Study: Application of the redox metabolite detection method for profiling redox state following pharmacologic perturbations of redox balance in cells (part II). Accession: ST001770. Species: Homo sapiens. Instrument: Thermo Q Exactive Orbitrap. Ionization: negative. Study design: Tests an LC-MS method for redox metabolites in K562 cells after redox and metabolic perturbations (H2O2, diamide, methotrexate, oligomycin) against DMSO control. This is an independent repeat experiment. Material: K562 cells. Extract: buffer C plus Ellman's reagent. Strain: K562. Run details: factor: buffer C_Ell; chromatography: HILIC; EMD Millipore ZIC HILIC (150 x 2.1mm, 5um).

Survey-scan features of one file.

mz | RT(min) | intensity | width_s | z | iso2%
332.057 | 8.57 | 7.4e4 | 6 | - | -
226.985 | 8.59 | 6.2e5 | 15 | - | -
228.009 | 8.61 | 1.0e6 | 18 | 1 | 10
226.987 | 8.61 | 5.4e5 | 13 | - | -
160.842 | 8.61 | 3.2e5 | 19 | - | -
306.986 | 8.61 | 2.8e5 | 11 | - | -
228.982 | 8.61 | 1.8e5 | 6 | - | -
547.169 | 8.61 | 1.6e5 | 10 | 1 | -
398.929 | 8.61 | 1.3e5 | 6 | - | -
380.048 | 8.61 | 1.0e5 | 10 | - | -
227.022 | 8.61 | 8.7e4 | 6 | - | -
397.965 | 8.61 | 7.3e4 | 6 | - | -
382.966 | 8.61 | 7.0e4 | 6 | - | -
550.061 | 8.61 | 6.0e4 | 4 | - | -
283.031 | 8.61 | 5.6e4 | 11 | - | -
368.110 | 8.63 | 4.3e5 | 27 | 1 | -
88.040 | 8.64 | 9.3e5 | 13 | - | -
197.808 | 8.64 | 5.7e5 | 26 | - | -
195.811 | 8.64 | 3.8e5 | 24 | - | -
199.805 | 8.64 | 2.6e5 | 11 | - | -
84.009 | 8.64 | 1.5e5 | 39 | - | -
169.098 | 8.64 | 1.1e5 | 24 | - | -
347.076 | 8.64 | 8.9e4 | 13 | - | -
417.189 | 8.64 | 8.1e4 | 6 | - | -
350.031 | 8.64 | 7.9e4 | 10 | - | -
411.013 | 8.64 | 7.2e4 | 9 | - | -
596.077 | 8.64 | 7.1e4 | 4 | - | -
343.089 | 8.64 | 6.7e4 | 15 | - | -
534.888 | 8.64 | 6.4e4 | 5 | - | -
241.960 | 8.64 | 6.2e4 | 4 | - | -
567.000 | 8.64 | 6.0e4 | 11 | - | -
225.994 | 8.64 | 5.9e4 | 9 | - | -
385.116 | 8.64 | 5.8e4 | 11 | - | -
383.067 | 8.64 | 5.6e4 | 6 | - | -
366.110 | 8.68 | 8.4e5 | 28 | - | -
323.080 | 8.68 | 4.4e5 | 17 | 1 | -
439.149 | 8.68 | 4.1e5 | 12 | 1 | -
394.081 | 8.68 | 4.1e5 | 12 | 1 | -
305.052 | 8.68 | 3.4e5 | 11 | - | -
355.052 | 8.68 | 3.1e5 | 11 | 1 | -
